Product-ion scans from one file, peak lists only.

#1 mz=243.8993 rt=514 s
Ion m/z | 61.9880 | 197.9068 | 243.8996
Height | 100 | 49 | 78

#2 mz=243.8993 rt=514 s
Ion m/z | 61.9879 | 197.9066 | 243.8994
Height | 100 | 51 | 84

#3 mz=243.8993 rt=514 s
Ion m/z | 61.9880 | 197.9068 | 243.8997
Height | 100 | 48 | 84

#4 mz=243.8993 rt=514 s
Ion m/z | 61.9880 | 197.9066 | 243.8994
Height | 100 | 50 | 82

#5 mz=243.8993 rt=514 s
Ion m/z | 61.9879 | 197.9066 | 243.8994
Height | 100 | 45 | 75

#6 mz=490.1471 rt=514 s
Ion m/z | 162.8392 | 453.1811 | 455.1789 | 490.1481
Height | 5 | 3 | 7 | 100

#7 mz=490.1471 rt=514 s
Ion m/z | 162.8393 | 455.1787 | 490.1478
Height | 6 | 7 | 100

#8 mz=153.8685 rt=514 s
Ion m/z | 61.9880 | 103.9767 | 121.8969 | 153.8688
Height | 11 | 4 | 3 | 100

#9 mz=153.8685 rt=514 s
Ion m/z | 61.9879 | 121.8969 | 153.8687
Height | 5 | 3 | 100

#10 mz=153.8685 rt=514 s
Ion m/z | 121.8970 | 153.8688
Height | 10 | 100

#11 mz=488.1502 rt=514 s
Ion m/z | 160.8420 | 453.1813 | 488.1508
Height | 3 | 6 | 100

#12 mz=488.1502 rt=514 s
Ion m/z | 160.8421 | 453.1816 | 488.1510
Height | 6 | 11 | 100

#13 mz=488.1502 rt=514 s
Ion m/z | 160.8419 | 453.1816 | 488.1508
Height | 6 | 11 | 100

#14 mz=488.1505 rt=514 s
Ion m/z | 160.8423 | 453.1819 | 488.1513
Height | 6 | 11 | 100

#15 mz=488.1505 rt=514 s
Ion m/z | 160.8424 | 453.1819 | 488.1513
Height | 6 | 11 | 100

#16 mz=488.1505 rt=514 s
Ion m/z | 160.8422 | 453.1814 | 488.1508
Height | 7 | 12 | 100

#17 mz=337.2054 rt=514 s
Ion m/z | 337.2055
Height | 100

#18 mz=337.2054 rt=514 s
Ion m/z | 96.9601 | 108.9907 | 316.9831 | 337.2059
Height | 8 | 2 | 5 | 100

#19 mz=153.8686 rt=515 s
Ion m/z | 153.8686
Height | 100

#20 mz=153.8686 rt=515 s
Ion m/z | 61.9881 | 121.8970 | 153.8688
Height | 5 | 3 | 100

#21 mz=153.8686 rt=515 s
Ion m/z | 61.9881 | 103.9768 | 121.8971 | 153.8689
Height | 15 | 5 | 4 | 100

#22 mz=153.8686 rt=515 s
Ion m/z | 61.9880 | 121.8969 | 153.8687
Height | 5 | 9 | 100

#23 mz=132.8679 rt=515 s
Ion m/z | 115.9207 | 132.8680
Height | 100 | 22

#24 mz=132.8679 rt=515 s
Ion m/z | 115.9210 | 132.8682
Height | 100 | 45

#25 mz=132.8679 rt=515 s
Ion m/z | 115.9209 | 132.8681
Height | 100 | 84

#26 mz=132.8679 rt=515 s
Ion m/z | 115.9208 | 132.8681
Height | 100 | 45

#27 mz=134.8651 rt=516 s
Ion m/z | 99.9257 | 134.8655
Height | 25 | 100

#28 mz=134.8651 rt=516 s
Ion m/z | 99.9258 | 134.8661
Height | 12 | 100

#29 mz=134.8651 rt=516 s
Ion m/z | 99.9258 | 117.9187 | 134.8662
Height | 18 | 6 | 100

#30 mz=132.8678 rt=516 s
Ion m/z | 132.8678
Height | 100
